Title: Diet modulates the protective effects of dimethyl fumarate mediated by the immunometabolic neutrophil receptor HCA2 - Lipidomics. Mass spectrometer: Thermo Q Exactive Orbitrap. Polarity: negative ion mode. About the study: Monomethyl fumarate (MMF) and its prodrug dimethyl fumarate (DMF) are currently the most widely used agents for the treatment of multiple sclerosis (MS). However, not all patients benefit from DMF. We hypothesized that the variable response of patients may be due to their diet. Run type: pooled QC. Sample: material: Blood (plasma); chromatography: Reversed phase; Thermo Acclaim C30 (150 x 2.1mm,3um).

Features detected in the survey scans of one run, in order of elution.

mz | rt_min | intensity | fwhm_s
954.5695 | 11.80 | 1.1e5 | 23
856.5413 | 11.80 | 1.1e5 | 15
1846.1662 | 11.80 | 1.1e5 | 19
438.0991 | 11.80 | 1.1e5 | 28
2032.1556 | 11.80 | 9.8e4 | 15
2100.1440 | 11.80 | 7.9e4 | 17
800.5626 | 11.80 | 7.7e4 | 14
1022.5566 | 11.80 | 7.6e4 | 25
1146.5513 | 11.80 | 7.5e4 | 25
900.6359 | 11.80 | 7.4e4 | 17
2118.1225 | 11.80 | 6.5e4 | 15
2168.1281 | 11.80 | 4.5e4 | 16
1930.1390 | 11.80 | 4.3e4 | 12
856.7205 | 11.80 | 4.3e4 | 16
1862.1465 | 11.80 | 3.9e4 | 15
2066.1118 | 11.80 | 3.9e4 | 21
870.6226 | 11.87 | 2.2e5 | 31
910.5212 | 11.87 | 1.9e5 | 16
1138.5153 | 11.87 | 1.8e5 | 15
846.5809 | 11.87 | 1.8e5 | 21
1002.5405 | 11.87 | 1.8e5 | 14
1070.5280 | 11.87 | 1.8e5 | 15
978.5085 | 11.87 | 1.6e5 | 16
1206.5030 | 11.87 | 1.4e5 | 14
938.6133 | 11.87 | 1.2e5 | 26
1046.4963 | 11.87 | 1.0e5 | 13
1274.4875 | 11.87 | 9.2e4 | 19
1009.5780 | 11.87 | 7.7e4 | 26
941.5895 | 11.87 | 7.0e4 | 24
2076.1369 | 11.87 | 6.9e4 | 19
1122.5452 | 11.87 | 6.7e4 | 24
1342.4750 | 11.87 | 6.5e4 | 14
986.5668 | 11.87 | 5.2e4 | 19
932.6046 | 11.87 | 5.1e4 | 13
1410.4650 | 11.87 | 4.1e4 | 26
1998.1220 | 11.87 | 3.5e4 | 19
2135.0917 | 11.87 | 3.4e4 | 15
784.5524 | 11.91 | 1.9e5 | 13
841.6483 | 11.91 | 1.5e5 | 13
982.5561 | 11.91 | 1.3e5 | 24
2078.1507 | 11.91 | 4.2e4 | 19
2212.1101 | 11.91 | 3.8e4 | 22
1050.5434 | 11.96 | 1.3e5 | 28
914.5687 | 11.96 | 1.3e5 | 24
1118.5306 | 11.96 | 1.1e5 | 26
873.6040 | 11.96 | 9.6e4 | 22
1006.6019 | 11.96 | 9.4e4 | 26
1077.5629 | 11.96 | 9.1e4 | 28
1074.5918 | 11.96 | 8.6e4 | 28
1210.5697 | 11.96 | 8.4e4 | 23
1186.5182 | 11.96 | 8.3e4 | 26
1213.5388 | 11.96 | 7.5e4 | 26
1145.5497 | 11.96 | 7.2e4 | 29
1278.5552 | 11.96 | 7.0e4 | 26
1254.5065 | 11.96 | 6.9e4 | 24
1190.5314 | 11.96 | 5.8e4 | 24
2144.1210 | 11.96 | 5.3e4 | 21
1322.4938 | 11.96 | 5.3e4 | 20
1390.4798 | 11.96 | 5.0e4 | 15
1258.5198 | 11.96 | 4.8e4 | 13
1326.5066 | 11.96 | 4.1e4 | 16
1324.4929 | 11.96 | 4.1e4 | 17
835.6094 | 11.96 | 3.2e4 | 13
1053.5469 | 11.96 | 3.1e4 | 13
1392.4793 | 11.96 | 3.0e4 | 20
1332.5231 | 11.99 | 2.2e5 | 26
1400.5107 | 11.99 | 1.4e5 | 23
1468.4996 | 11.99 | 1.0e5 | 26
1142.5809 | 11.99 | 8.7e4 | 30
1536.4883 | 11.99 | 7.2e4 | 17
878.5552 | 11.99 | 6.3e4 | 10
1346.5457 | 11.99 | 5.9e4 | 17
1281.5248 | 11.99 | 5.5e4 | 31
906.5875 | 11.99 | 5.2e4 | 13
1349.5142 | 11.99 | 4.7e4 | 25
1126.5496 | 11.99 | 4.4e4 | 22
1042.5623 | 11.99 | 3.7e4 | 15
850.6463 | 12.02 | 7.6e4 | 10
686.5763 | 12.02 | 3.0e4 | 7
704.5632 | 12.04 | 1.5e5 | 20
900.5575 | 12.04 | 5.1e4 | 12
832.5739 | 12.04 | 4.5e4 | 12
1417.5009 | 12.04 | 4.1e4 | 14
968.5459 | 12.04 | 3.7e4 | 12
1482.5232 | 12.04 | 3.7e4 | 16
1553.4775 | 12.04 | 2.8e4 | 22
1262.5221 | 12.04 | 2.8e4 | 16
1466.8797 | 12.08 | 1.7e5 | 12
1401.5142 | 12.08 | 8.2e4 | 30
1334.5263 | 12.08 | 5.3e4 | 31
1537.4936 | 12.08 | 4.7e4 | 12
1092.5138 | 12.08 | 3.2e4 | 19
1036.5341 | 12.08 | 2.9e4 | 10
836.5832 | 12.08 | 2.9e4 | 19
1059.5642 | 12.08 | 2.7e4 | 24
730.5797 | 12.10 | 2.5e5 | 19
936.6005 | 12.10 | 2.0e5 | 14
752.5644 | 12.10 | 1.4e5 | 10
1004.5884 | 12.10 | 1.3e5 | 14
926.5738 | 12.10 | 1.1e5 | 20
994.5602 | 12.10 | 9.7e4 | 17
1072.5770 | 12.10 | 9.7e4 | 14
1062.5485 | 12.10 | 7.8e4 | 17
859.5910 | 12.10 | 7.5e4 | 17
1130.5420 | 12.10 | 6.7e4 | 7
1140.5668 | 12.10 | 6.7e4 | 16
1208.5575 | 12.10 | 5.4e4 | 14
1604.4758 | 12.10 | 4.8e4 | 19
1414.5362 | 12.10 | 4.6e4 | 17
1279.5596 | 12.10 | 4.2e4 | 22
1323.4985 | 12.10 | 3.8e4 | 24
1458.4679 | 12.10 | 3.7e4 | 20
1276.5423 | 12.10 | 3.7e4 | 17
1672.4649 | 12.10 | 3.5e4 | 11
674.5169 | 12.10 | 3.5e4 | 10
1344.5332 | 12.10 | 3.4e4 | 12
1199.5320 | 12.10 | 3.3e4 | 18
466.9406 | 12.10 | 3.1e4 | 24
786.6157 | 12.10 | 3.1e4 | 10
497.1409 | 12.10 | 2.9e4 | 22
808.5894 | 12.13 | 7.4e4 | 14
815.6352 | 12.13 | 3.3e4 | 11
394.8926 | 12.16 | 7.1e4 | 17
598.8561 | 12.16 | 4.0e4 | 44
1112.4998 | 12.16 | 2.9e4 | 15
860.5480 | 12.19 | 9.8e4 | 12
996.5244 | 12.19 | 4.4e4 | 12
1266.5169 | 12.19 | 3.8e4 | 10
957.5778 | 12.23 | 9.7e4 | 13
928.5368 | 12.23 | 5.7e4 | 12
1025.5675 | 12.23 | 5.2e4 | 11
772.6360 | 12.23 | 2.9e4 | 10
768.5602 | 12.25 | 2.9e5 | 14
700.5337 | 12.25 | 2.7e5 | 14
656.8889 | 12.25 | 1.3e5 | 29
724.8772 | 12.25 | 9.4e4 | 27
836.5481 | 12.25 | 6.3e4 | 11
768.5223 | 12.25 | 5.7e4 | 14
1093.5535 | 12.25 | 5.0e4 | 11
1130.5293 | 12.25 | 4.7e4 | 10
738.8932 | 12.25 | 4.6e4 | 26
1161.5407 | 12.25 | 4.3e4 | 8
904.5374 | 12.25 | 3.9e4 | 11
605.8920 | 12.25 | 3.6e4 | 20
714.8483 | 12.25 | 3.1e4 | 20
384.9366 | 12.25 | 3.1e4 | 48
1229.5283 | 12.25 | 2.9e4 | 9
537.9033 | 12.25 | 2.8e4 | 22
650.8727 | 12.25 | 2.7e4 | 19
588.9008 | 12.28 | 2.0e5 | 32
912.5419 | 12.28 | 2.0e5 | 13
520.9125 | 12.28 | 1.7e5 | 35
980.5298 | 12.28 | 1.7e5 | 13
1048.5176 | 12.28 | 1.2e5 | 13
1116.5049 | 12.28 | 9.4e4 | 13
602.9167 | 12.28 | 9.0e4 | 32
534.9285 | 12.28 | 6.7e4 | 32
452.9245 | 12.28 | 6.4e4 | 52
1184.4923 | 12.28 | 6.2e4 | 13
670.9048 | 12.28 | 6.2e4 | 28
578.8718 | 12.28 | 4.8e4 | 27
792.8651 | 12.28 | 4.7e4 | 28
1252.4769 | 12.28 | 4.0e4 | 12
646.8602 | 12.28 | 3.9e4 | 26
510.8837 | 12.28 | 3.7e4 | 41
1320.4606 | 12.28 | 3.4e4 | 7
806.8804 | 12.28 | 3.2e4 | 43
860.8535 | 12.28 | 2.8e4 | 17
738.5132 | 12.32 | 8.3e4 | 12
666.8447 | 12.32 | 3.1e4 | 26
786.5701 | 12.35 | 1.3e5 | 14
834.5727 | 12.35 | 9.4e4 | 16
956.6813 | 12.35 | 5.0e4 | 10
876.5956 | 12.35 | 2.9e4 | 12
726.5488 | 12.39 | 1.0e5 | 17
704.5157 | 12.39 | 3.8e4 | 12
1022.4997 | 12.42 | 2.0e5 | 14
1090.4855 | 12.42 | 1.3e5 | 14
866.6331 | 12.42 | 1.1e5 | 23
814.6015 | 12.42 | 9.2e4 | 18
1158.4725 | 12.42 | 8.3e4 | 14
1252.5378 | 12.42 | 7.3e4 | 21
1522.9044 | 12.42 | 6.5e4 | 11
1226.4583 | 12.42 | 6.1e4 | 14
966.9120 | 12.42 | 6.1e4 | 12
311.1695 | 12.42 | 5.3e4 | 79
898.9240 | 12.42 | 5.2e4 | 16
808.5081 | 12.42 | 4.7e4 | 9
1388.5156 | 12.42 | 4.2e4 | 24
311.2027 | 12.42 | 4.1e4 | 50
1294.4461 | 12.42 | 3.9e4 | 9
1038.5433 | 12.42 | 3.4e4 | 7
954.5111 | 12.45 | 2.9e5 | 14
980.5864 | 12.45 | 2.7e5 | 18
1684.8574 | 12.45 | 2.5e5 | 14
1048.5748 | 12.45 | 1.9e5 | 20
908.6044 | 12.45 | 1.5e5 | 18
1116.5620 | 12.45 | 1.4e5 | 20
1481.3942 | 12.45 | 1.2e5 | 12
1184.5502 | 12.45 | 1.1e5 | 18
